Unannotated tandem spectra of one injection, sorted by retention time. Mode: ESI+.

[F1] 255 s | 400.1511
107.047[999]
353.125[675]
246.089[606]
238.084[411]
355.142[408]
247.096[380]
130.063[362]
273.076[318]
251.087[168]
381.121[168]
248.097[166]
294.108[161]
121.027[149]
236.105[142]

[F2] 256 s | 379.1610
107.048[999]
110.070[208]
268.106[145]
159.089[87]
108.051[86]
264.121[79]
228.100[78]
365.159[70]
188.071[64]
120.079[58]
342.155[58]
130.062[50]
224.116[44]
347.147[41]

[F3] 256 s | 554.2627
107.048[999]
351.121[337]
239.112[337]
294.109[233]
188.069[217]
155.080[216]
236.105[170]
222.087[169]
254.147[169]
325.185[166]
316.126[166]
205.094[119]
453.245[118]
492.252[102]

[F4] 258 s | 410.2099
127.074[999]
188.069[921]
107.048[486]
205.094[341]
207.063[202]
294.110[161]
130.064[114]
175.038[110]
189.071[110]
304.161[105]
146.058[100]
128.077[88]
350.137[83]
307.104[75]

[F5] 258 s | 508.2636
107.048[999]
222.086[758]
251.091[640]
221.079[573]
236.105[500]
207.063[228]
120.079[211]
121.027[195]
248.105[191]
254.083[186]
130.063[186]
322.185[183]
508.265[177]
311.171[172]

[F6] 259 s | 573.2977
107.047[999]
294.110[643]
185.126[481]
188.069[457]
130.063[348]
351.201[346]
422.237[327]
323.206[323]
205.096[320]
316.127[309]
155.079[293]
252.131[293]
254.149[287]
311.136[271]

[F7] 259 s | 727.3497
107.048[999]
294.109[569]
311.137[513]
647.313[428]
632.307[411]
632.809[353]
647.814[329]
316.128[305]
236.106[225]
205.096[219]
531.252[214]
423.106[203]
648.315[199]
188.068[192]

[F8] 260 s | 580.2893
221.079[999]
121.027[315]
222.082[141]
107.047[103]
325.116[100]
236.105[99]
523.193[92]
185.126[81]
159.090[81]
351.201[75]
294.108[71]
323.205[57]
279.110[56]
155.080[54]

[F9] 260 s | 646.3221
107.048[999]
294.111[599]
188.069[413]
311.137[372]
205.095[332]
423.232[325]
316.127[242]
222.089[239]
236.105[222]
395.238[201]
110.070[191]
337.104[184]
130.063[160]
254.148[149]

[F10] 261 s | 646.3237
107.048[999]
294.111[605]
188.069[396]
221.079[349]
311.137[342]
205.095[303]
423.233[276]
316.128[269]
110.070[264]
236.106[246]
222.089[242]
395.238[212]
337.106[202]
130.063[158]

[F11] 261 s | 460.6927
107.048[999]
130.063[184]
268.106[162]
222.090[149]
110.070[121]
236.104[84]
248.104[81]
108.051[72]
335.143[65]
264.121[65]
383.168[64]
251.089[58]
159.088[50]
255.121[50]

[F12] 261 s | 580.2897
221.079[999]
222.083[121]
107.048[109]
121.027[72]
523.193[64]
177.054[54]
269.046[51]
251.090[46]
294.109[45]
236.104[43]
181.047[34]
178.121[33]
185.127[26]
325.116[26]

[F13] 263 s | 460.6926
107.048[999]
148.074[969]
147.067[735]
140.069[673]
287.138[258]
146.057[236]
318.059[220]
251.089[205]
119.071[154]
212.019[148]
214.085[145]
320.125[138]
296.138[137]
122.060[128]

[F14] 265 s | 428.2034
181.030[999]
107.048[200]
137.004[124]
182.034[117]
120.079[83]
270.110[83]
183.028[37]
164.069[35]
225.067[33]
206.026[29]
250.120[29]
195.058[25]
108.051[20]

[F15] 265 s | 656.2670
195.064[999]
207.063[328]
656.267[202]
179.069[130]
597.193[118]
196.067[112]
147.042[104]
151.037[84]
403.137[57]
598.198[49]
208.067[40]
175.038[31]

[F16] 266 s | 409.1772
251.089[999]
267.066[249]
252.093[123]
207.064[115]
107.048[97]
175.037[90]
223.040[45]
268.070[26]
147.043[26]
253.097[24]

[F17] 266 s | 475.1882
251.089[999]
267.066[234]
252.093[163]
415.137[91]
207.064[87]
175.037[45]
268.071[37]
107.048[32]
223.041[24]
416.142[23]
253.095[21]

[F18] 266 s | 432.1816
107.048[999]
110.070[143]
268.105[129]
108.051[101]
236.105[94]
181.031[72]
335.148[68]
182.034[54]
365.158[53]
251.093[51]
264.119[50]
347.149[46]
255.121[44]
250.121[44]

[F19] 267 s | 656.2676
195.064[999]
207.063[323]
656.267[158]
179.069[125]
196.067[113]
147.042[109]
597.194[92]
151.037[90]
403.136[47]
208.067[43]
598.197[38]
175.037[32]
119.048[21]

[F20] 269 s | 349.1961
349.196[999]
107.048[216]
110.069[43]
130.064[35]
169.079[26]
223.100[25]
268.110[23]
167.065[22]
188.072[22]
152.044[22]
159.115[21]
137.059[20]
109.052[19]
121.028[19]

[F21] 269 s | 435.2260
376.152[999]
270.111[471]
377.156[287]
164.068[104]
107.048[102]
271.114[88]
226.085[36]
378.158[33]
380.147[23]

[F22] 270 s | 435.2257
376.152[999]
270.110[626]
377.155[267]
164.069[193]
271.114[123]
107.048[106]
120.043[37]
378.159[34]
268.096[33]
226.085[31]
380.146[25]
165.072[22]

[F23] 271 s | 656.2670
195.063[999]
207.063[481]
656.266[189]
179.069[137]
196.067[122]
147.042[117]
597.193[115]
489.119[104]
403.137[96]
151.037[86]
351.200[79]
427.135[70]
422.238[66]
208.066[64]

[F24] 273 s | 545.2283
263.089[999]
107.047[945]
251.090[386]
486.154[359]
234.112[233]
545.227[202]
380.114[184]
294.077[160]
303.121[159]
130.062[147]
217.082[129]
291.085[126]
108.051[120]
236.104[118]

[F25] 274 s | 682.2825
221.079[999]
207.063[320]
682.283[219]
623.209[190]
222.082[147]
179.068[134]
147.042[102]
624.212[81]
403.136[58]
177.053[45]
208.067[38]
175.037[31]

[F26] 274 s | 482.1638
311.170[999]
252.097[656]
167.068[241]
251.089[239]
231.012[209]
312.174[193]
180.077[171]
209.079[169]
482.164[106]
253.101[104]
310.163[67]
107.048[46]
337.054[34]
177.053[34]

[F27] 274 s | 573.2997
107.048[999]
188.069[832]
294.109[495]
205.096[408]
351.200[346]
185.126[315]
316.127[295]
422.239[278]
262.116[276]
323.205[267]
311.137[267]
252.131[241]
155.080[225]
254.149[201]

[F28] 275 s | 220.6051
153.043[999]
102.044[746]
130.040[579]
147.041[484]
119.048[434]
139.045[400]
148.048[314]
175.056[242]
146.034[201]
118.038[135]
219.065[132]
135.043[106]
132.054[96]
107.050[82]

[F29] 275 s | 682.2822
221.079[999]
207.063[324]
682.282[191]
623.209[172]
222.082[145]
179.068[127]
147.042[105]
624.212[73]
403.136[53]
177.053[45]
208.067[39]
175.037[33]

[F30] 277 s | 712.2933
251.090[999]
207.064[244]
712.294[197]
252.093[149]
179.069[96]
147.042[68]
653.220[67]
403.137[57]
654.224[31]
208.067[28]
175.037[27]

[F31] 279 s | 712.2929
251.090[999]
207.063[195]
712.294[158]
252.093[155]
179.069[70]
147.042[50]
653.220[46]
403.136[46]
175.037[25]
208.067[24]

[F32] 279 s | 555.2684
449.227[999]
450.230[316]
284.137[243]
555.268[164]
236.105[160]
343.186[155]
326.159[139]
107.048[134]
390.179[65]
285.139[49]
130.064[43]
451.232[35]
327.163[33]
432.200[32]

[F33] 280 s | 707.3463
251.089[999]
207.063[206]
179.068[62]
252.092[58]
294.111[57]
147.042[56]
311.137[49]
351.200[48]
316.128[47]
422.237[45]
403.136[32]
175.037[32]
107.048[32]
252.132[29]

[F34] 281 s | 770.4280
770.428[999]
177.053[379]
768.413[160]
178.056[41]
87.043[22]
608.377[16]
145.027[12]

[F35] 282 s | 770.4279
770.428[999]
177.053[430]
768.412[123]
178.056[47]
87.043[26]
608.376[16]
145.027[15]
107.048[10]

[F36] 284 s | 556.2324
199.041[999]
107.048[617]
556.233[169]
236.104[128]
305.085[124]
177.051[123]
265.132[91]
200.043[79]
449.228[67]
278.081[66]
130.063[66]
251.091[64]
108.052[63]
129.101[60]

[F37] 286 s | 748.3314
226.117[999]
642.286[500]
198.122[315]
748.329[311]
316.126[283]
643.291[253]
527.227[221]
400.152[207]
251.090[195]
417.178[194]
107.048[167]
342.147[164]
422.169[161]
236.105[157]

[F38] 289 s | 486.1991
130.064[999]
274.116[963]
236.105[661]
107.048[639]
275.120[183]
237.108[128]
131.067[105]
380.159[83]
108.051[54]
286.116[50]
281.158[39]
132.077[27]
170.060[23]

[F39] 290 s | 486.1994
130.064[999]
274.116[924]
107.048[738]
236.105[662]
429.152[227]
275.120[170]
237.108[126]
131.067[102]
380.159[74]
430.157[54]
251.091[54]
281.159[51]
108.052[47]
286.116[39]

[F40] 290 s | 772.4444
772.444[999]
177.053[395]
770.428[81]
178.056[40]
87.043[30]
610.392[13]
145.026[13]
236.104[9]

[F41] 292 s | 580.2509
221.079[999]
177.053[170]
179.068[145]
222.083[145]
147.042[137]
107.048[117]
521.180[113]
580.250[65]
251.089[63]
236.105[50]
522.182[43]
145.026[41]
357.132[37]
188.069[34]

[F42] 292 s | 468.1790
107.047[999]
268.095[262]
256.094[243]
267.087[150]
174.052[145]
108.052[117]
257.098[107]
162.054[83]
173.044[79]
362.133[67]
146.059[65]
236.105[60]
438.212[58]
121.028[52]

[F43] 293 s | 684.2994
177.053[999]
140.069[305]
107.048[276]
157.096[201]
268.127[190]
112.075[185]
221.078[170]
236.105[138]
294.110[137]
311.138[106]
145.025[95]
222.089[91]
178.055[83]
240.133[77]

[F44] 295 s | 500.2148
130.063[999]
107.048[822]
288.132[798]
236.105[710]
289.136[171]
418.255[127]
237.109[124]
108.052[117]
131.067[113]
245.090[90]
226.116[78]
340.159[69]
177.053[67]
270.121[60]

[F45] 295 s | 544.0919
373.099[999]
314.025[743]
177.053[506]
374.103[188]
281.045[186]
107.047[142]
250.081[134]
175.064[133]
145.025[117]
315.028[109]
375.096[108]
308.147[107]
251.089[104]
341.128[96]

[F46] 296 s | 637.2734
355.115[999]
251.088[751]
107.048[698]
236.105[479]
110.070[455]
579.185[375]
637.271[274]
356.118[267]
327.144[243]
207.062[241]
253.130[239]
342.150[215]
195.062[211]
531.247[195]

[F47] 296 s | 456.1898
107.048[999]
236.105[736]
130.064[717]
244.106[457]
237.108[124]
108.052[93]
131.067[88]
350.149[79]
245.109[77]
256.104[44]
251.089[37]
257.109[28]
399.140[25]
286.129[21]

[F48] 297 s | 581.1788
107.048[999]
581.177[903]
441.150[460]
221.078[441]
338.049[437]
475.133[413]
251.090[280]
278.082[275]
177.052[188]
416.063[181]
227.173[175]
354.027[167]
382.078[144]
476.141[144]

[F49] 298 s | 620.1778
251.090[999]
310.163[915]
311.166[173]
252.093[147]
620.177[83]
167.069[77]
197.025[58]
250.142[57]
191.069[56]
369.026[53]
540.003[28]
198.031[20]

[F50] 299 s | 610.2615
251.089[999]
252.094[162]
179.069[126]
207.064[111]
177.053[99]
107.048[93]
147.042[84]
610.259[68]
175.037[57]
311.168[56]
221.077[43]
608.381[37]
551.188[36]
310.163[29]

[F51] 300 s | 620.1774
251.090[999]
310.163[832]
311.166[172]
252.093[148]
167.068[74]
620.177[63]
191.069[57]
250.142[53]
540.003[48]
197.025[48]
369.026[39]
198.032[22]
558.014[20]

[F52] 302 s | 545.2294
251.089[999]
309.155[269]
250.082[152]
252.092[139]
204.077[135]
232.072[128]
545.227[64]
107.048[57]
310.156[48]
207.063[41]
178.060[39]
249.073[38]
165.053[33]
205.048[32]

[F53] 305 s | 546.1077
311.171[999]
252.097[250]
312.174[187]
251.090[126]
310.163[100]
209.079[41]
253.100[36]
167.068[27]
180.076[24]
313.176[24]
375.115[24]

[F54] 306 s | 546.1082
311.171[999]
252.097[295]
312.174[195]
251.089[150]
310.163[94]
209.079[44]
253.099[43]
167.068[36]
180.077[32]
313.176[22]
375.115[20]

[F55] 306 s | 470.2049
130.063[999]
107.048[768]
258.122[735]
236.105[714]
237.108[136]
259.125[128]
131.067[109]
364.165[94]
108.052[77]
270.122[54]
365.167[27]

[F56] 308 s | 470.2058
107.048[999]
130.064[987]
258.122[789]
236.105[743]
259.125[155]
364.163[151]
131.066[142]
351.121[138]
237.109[137]
151.073[133]
108.049[75]
201.052[69]
319.094[51]
323.126[51]

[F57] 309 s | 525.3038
177.053[999]
145.027[224]
178.057[121]
107.047[54]
130.064[35]
149.059[26]
236.105[24]
146.031[23]
392.106[22]

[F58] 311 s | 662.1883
221.079[999]
279.145[769]
220.070[480]
222.084[202]
280.147[155]
381.131[110]
662.185[99]
107.047[96]
192.040[93]
219.063[91]
148.050[91]
135.042[82]
177.053[82]
622.020[65]

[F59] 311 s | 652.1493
310.163[999]
251.090[383]
311.166[192]
252.092[55]
417.212[44]
312.170[26]

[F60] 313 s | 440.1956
130.063[999]
107.048[409]
131.066[136]
236.103[111]
334.153[89]
108.051[49]
237.109[41]
139.073[33]
335.158[32]
438.316[29]
213.019[26]
148.074[24]
167.104[20]
165.124[20]

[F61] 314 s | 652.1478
310.163[999]
251.090[425]
311.167[220]
252.091[72]
107.050[69]
236.107[60]
372.092[33]
121.027[30]
312.169[29]
177.054[25]
237.113[23]
417.218[23]
342.148[22]
137.056[22]

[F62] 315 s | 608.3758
177.053[999]
608.376[855]
606.361[177]
178.056[115]
145.027[49]
87.043[46]

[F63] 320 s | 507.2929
177.053[999]
145.027[284]
178.055[124]
107.048[40]
236.105[28]
130.061[26]
149.059[24]
277.213[21]

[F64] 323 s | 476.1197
287.112[999]
288.117[200]
107.048[102]
256.094[102]
254.081[55]
270.109[54]
272.089[53]
273.121[53]
255.084[45]
291.995[42]
240.063[40]
367.166[30]
286.103[28]
379.166[28]

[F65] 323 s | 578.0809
311.171[999]
252.098[237]
312.174[203]
310.162[70]
251.088[62]
342.136[35]
253.101[31]
343.142[29]
107.048[27]
209.079[26]
375.115[21]

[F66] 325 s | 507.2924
177.053[999]
145.027[250]
178.056[134]
107.048[32]
146.031[30]

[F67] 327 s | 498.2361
286.153[999]
130.064[924]
107.048[666]
236.106[520]
287.156[192]
392.196[97]
237.109[95]
296.006[82]
131.067[66]
262.031[64]
108.051[50]
132.080[38]
298.154[34]
288.160[33]

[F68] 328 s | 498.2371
286.153[999]
130.063[828]
107.047[688]
236.104[552]
287.157[207]
237.111[127]
268.134[86]
131.067[75]
392.195[69]
262.034[65]
298.153[40]
170.060[39]
188.067[36]
296.008[33]

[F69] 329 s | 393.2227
393.221[999]
107.048[201]
346.160[77]
129.046[75]
333.202[67]
223.094[50]
189.013[42]
120.082[33]
288.025[30]

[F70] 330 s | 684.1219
310.163[999]
251.088[314]
311.168[179]
221.079[149]
579.201[94]
372.094[80]
177.052[69]
252.091[45]
313.018[42]
107.046[37]
236.100[37]
207.063[30]
580.198[26]
417.222[26]

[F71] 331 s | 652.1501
310.163[999]
251.090[355]
311.167[196]
417.212[53]
252.092[52]
312.170[21]
481.155[21]

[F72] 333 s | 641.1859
188.069[999]
264.079[926]
205.096[912]
294.110[725]
370.120[723]
247.052[461]
107.048[291]
311.137[227]
130.063[222]
323.061[182]
353.095[176]
371.126[165]
265.081[162]
236.105[161]

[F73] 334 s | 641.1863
188.069[999]
264.078[835]
205.095[577]
294.110[529]
370.120[494]
247.052[411]
107.049[348]
130.064[241]
236.104[209]
311.137[159]
189.073[150]
270.121[129]
295.115[122]
265.081[120]

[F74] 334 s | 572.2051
372.120[999]
478.163[639]
107.048[435]
384.119[357]
278.079[305]
373.124[282]
479.166[281]
290.080[151]
371.110[88]
354.108[87]
385.121[79]
266.078[75]
236.103[63]
279.085[60]

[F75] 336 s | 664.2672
452.183[999]
346.142[936]
107.047[579]
453.186[354]
370.142[310]
240.100[295]
464.183[260]
347.146[213]
558.226[154]
557.218[153]
358.142[111]
465.187[103]
622.023[93]
252.101[90]

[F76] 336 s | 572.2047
372.121[999]
107.048[652]
478.163[582]
188.068[549]
373.124[327]
264.078[324]
205.096[306]
278.078[304]
384.120[266]
294.111[246]
479.167[235]
371.115[198]
247.053[182]
370.118[177]

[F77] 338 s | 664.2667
346.141[999]
452.183[751]
107.048[578]
240.100[399]
453.186[258]
347.145[230]
358.142[160]
558.223[146]
252.100[133]
451.175[108]
557.217[93]
241.103[79]
464.181[65]
450.167[58]

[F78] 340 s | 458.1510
130.064[999]
107.048[566]
236.104[169]
117.010[140]
246.066[136]
131.066[104]
237.109[75]
108.053[61]
130.033[37]
247.068[35]
238.114[31]
207.063[29]

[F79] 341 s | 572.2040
372.121[999]
478.162[669]
107.048[435]
278.079[377]
384.122[351]
373.123[270]
479.165[233]
382.105[189]
354.112[162]
476.148[152]
290.077[113]
266.079[105]
371.112[99]
385.124[97]

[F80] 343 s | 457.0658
107.048[999]
457.065[661]
351.025[443]
317.034[331]
292.036[251]
152.012[194]
244.984[180]
224.995[162]
189.012[141]
291.060[140]
129.031[139]
222.009[135]
191.007[97]
165.031[95]

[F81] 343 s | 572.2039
372.121[999]
478.163[688]
107.048[435]
278.078[366]
384.121[339]
373.123[264]
479.166[237]
382.105[158]
354.109[145]
290.079[140]
476.146[127]
266.079[106]
371.112[105]
279.081[97]

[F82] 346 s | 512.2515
130.063[999]
300.169[895]
236.105[649]
107.048[521]
301.171[203]
237.109[149]
131.066[107]
406.211[88]
108.050[46]
312.169[34]
407.212[31]
132.078[24]
342.137[24]

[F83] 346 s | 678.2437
478.162[999]
479.164[346]
372.121[209]
384.123[204]
572.201[145]
310.164[142]
622.023[112]
107.046[105]
402.132[85]
480.173[79]
573.207[74]
385.127[72]
373.126[69]
251.087[41]

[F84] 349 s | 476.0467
157.921[999]
107.048[745]
280.094[291]
316.283[265]
263.962[186]
292.092[156]
159.919[130]
139.020[109]
201.103[90]
298.268[85]
221.080[84]
386.135[81]
204.065[58]
317.286[56]

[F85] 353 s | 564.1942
236.105[999]
107.047[445]
246.067[326]
352.112[199]
130.063[181]
342.146[157]
237.110[154]
177.053[91]
117.011[62]
108.050[51]
223.053[44]
258.065[40]
247.072[39]
353.115[36]

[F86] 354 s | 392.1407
157.042[999]
130.064[648]
107.048[471]
236.104[123]
158.044[103]
131.068[93]
108.053[35]
250.091[34]
159.037[29]
111.117[26]
286.099[24]
116.002[21]

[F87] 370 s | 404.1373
264.106[999]
107.047[844]
125.130[410]
298.096[309]
83.085[229]
296.077[196]
222.148[168]
265.110[162]
248.105[118]
280.135[97]
205.127[95]
174.088[87]
149.061[85]
299.096[81]

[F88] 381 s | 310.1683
251.090[999]
175.037[300]
207.063[196]
147.042[123]
252.094[92]
176.038[50]
119.048[49]
208.069[38]
236.064[36]
179.069[29]

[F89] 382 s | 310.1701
251.089[999]
175.037[315]
207.065[234]
310.174[181]
252.094[120]
147.042[110]
119.047[57]
176.040[41]
236.067[32]
164.047[28]
137.057[28]
208.062[27]
253.093[27]
179.069[25]

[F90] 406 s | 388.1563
249.080[999]
250.082[145]
107.048[120]
264.102[105]
251.077[47]
246.088[42]
265.109[40]
282.112[40]
248.072[37]

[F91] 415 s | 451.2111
451.210[999]
407.221[140]
353.201[35]

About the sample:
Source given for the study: food metagenome
Mass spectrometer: maXis
Preparation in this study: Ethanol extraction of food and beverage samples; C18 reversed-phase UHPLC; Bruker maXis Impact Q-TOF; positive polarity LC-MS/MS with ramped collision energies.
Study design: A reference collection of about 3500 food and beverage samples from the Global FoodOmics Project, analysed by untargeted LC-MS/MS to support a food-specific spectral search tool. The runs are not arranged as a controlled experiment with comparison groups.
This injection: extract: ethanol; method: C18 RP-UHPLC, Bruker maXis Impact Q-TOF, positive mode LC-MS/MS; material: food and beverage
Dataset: Global Foodomics dataset 3500
